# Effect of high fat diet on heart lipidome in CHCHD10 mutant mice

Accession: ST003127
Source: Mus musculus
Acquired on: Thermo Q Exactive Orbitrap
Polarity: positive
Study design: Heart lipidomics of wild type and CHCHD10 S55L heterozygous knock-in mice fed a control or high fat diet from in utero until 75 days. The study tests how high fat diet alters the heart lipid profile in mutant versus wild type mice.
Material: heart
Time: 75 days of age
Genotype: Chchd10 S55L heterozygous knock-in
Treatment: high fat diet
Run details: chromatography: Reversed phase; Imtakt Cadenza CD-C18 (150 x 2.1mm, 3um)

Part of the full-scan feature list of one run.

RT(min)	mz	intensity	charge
24.39	888.8002	2.4e8	1
24.39	862.7850	2.3e8	1
24.39	836.7694	8.9e7	1
24.39	914.8155	4.6e7	1
24.39	810.7542	1.6e7	1
24.41	926.8154	1.7e8	1
24.41	952.8310	8.6e7	1
24.41	978.8464	1.5e7	1
24.41	821.7408	6.1e6	-
24.45	986.9099	5.1e7	1
24.45	972.8939	4.4e7	1
24.45	907.7712	2.5e7	1
24.49	902.8156	2.8e9	1
24.49	885.7893	9.1e6	-
24.49	860.7790	5.9e6	-
24.51	876.8005	3.7e9	1
24.51	928.8307	1.6e8	1
24.51	603.5342	8.5e7	1
24.51	903.7254	1.2e7	-
24.55	577.5186	1.1e8	1
24.57	850.7849	1.7e9	1
24.57	879.8098	1.7e8	1
24.57	551.5031	2.5e7	1
24.59	946.8782	4.3e7	1
24.61	824.7692	1.7e8	1
24.61	960.8937	5.6e7	1
24.61	934.8781	3.7e7	1
24.61	920.8622	2.8e7	1
24.61	959.8799	8.7e6	-
24.61	851.8732	6.6e6	-
24.69	881.7556	2.3e7	1
24.69	910.8211	1.2e7	1
24.69	855.7395	1.0e7	1
24.69	980.8614	9.7e6	1
24.69	944.8599	8.7e6	-
24.71	890.8158	1.8e8	1
24.71	916.8311	6.2e7	1
24.71	954.8466	3.8e7	1
24.73	864.8006	1.1e8	1
24.75	838.7847	1.5e7	1
24.81	860.8068	9.0e6	1
24.81	935.8020	6.5e6	-
24.83	930.8467	3.4e8	1
24.83	369.3512	3.3e7	1
24.83	690.6176	2.5e7	1
24.83	1014.9394	8.4e6	1
24.83	1000.9253	6.4e6	1
24.83	834.7894	5.9e6	1
24.85	956.8621	2.8e7	1
24.87	988.9248	4.6e7	1
24.87	974.9098	4.3e7	1
24.89	904.8314	2.1e9	1
24.89	878.8161	1.5e9	1
24.89	605.5500	4.5e7	1
24.89	909.7857	2.9e7	1
24.89	905.9285	8.2e6	-
24.89	936.8375	6.2e6	1
24.91	962.9088	3.7e7	1
24.91	948.8930	3.2e7	1
24.91	883.7716	1.5e7	-
24.91	945.8645	6.2e6	-
24.93	579.5347	1.5e7	1
24.95	852.8001	1.5e8	1
24.97	884.7744	9.9e6	1
25.03	938.8528	7.6e6	1
25.05	918.8472	2.9e7	1
25.05	944.8623	7.7e6	-
25.05	666.6178	6.4e6	1
25.07	892.8318	3.5e7	1
25.07	912.8357	8.0e6	1
25.09	881.7565	8.3e6	1
25.11	907.7729	6.0e6	1
25.13	888.8373	7.2e6	1
25.15	862.8218	1.6e7	1
25.17	958.8784	2.8e7	1
25.17	836.8058	1.2e7	1
25.17	984.8937	5.9e6	1
25.19	932.8625	1.2e8	1
25.19	937.8174	6.1e6	1
25.23	906.8469	2.4e8	1
25.25	880.8306	4.0e7	1
25.25	911.8018	1.2e7	1
25.39	369.3515	1.0e7	1
25.47	864.8374	6.7e6	1
25.49	960.8942	1.1e7	1
25.51	934.8783	1.1e7	1
27.12	876.8007	1.2e7	1
27.12	874.7857	1.1e7	1
27.12	902.8162	8.7e6	1
27.12	900.8013	6.7e6	1
27.55	786.6001	1.8e7	1
27.55	810.5999	1.4e7	1
27.55	806.5688	1.1e7	1
27.55	788.6149	1.0e7	1
27.55	782.5690	8.2e6	1
27.55	874.7850	7.8e6	1
27.55	758.5691	7.7e6	1
27.55	876.7999	7.3e6	1
27.55	760.5843	6.5e6	1
27.55	902.8156	5.9e6	1
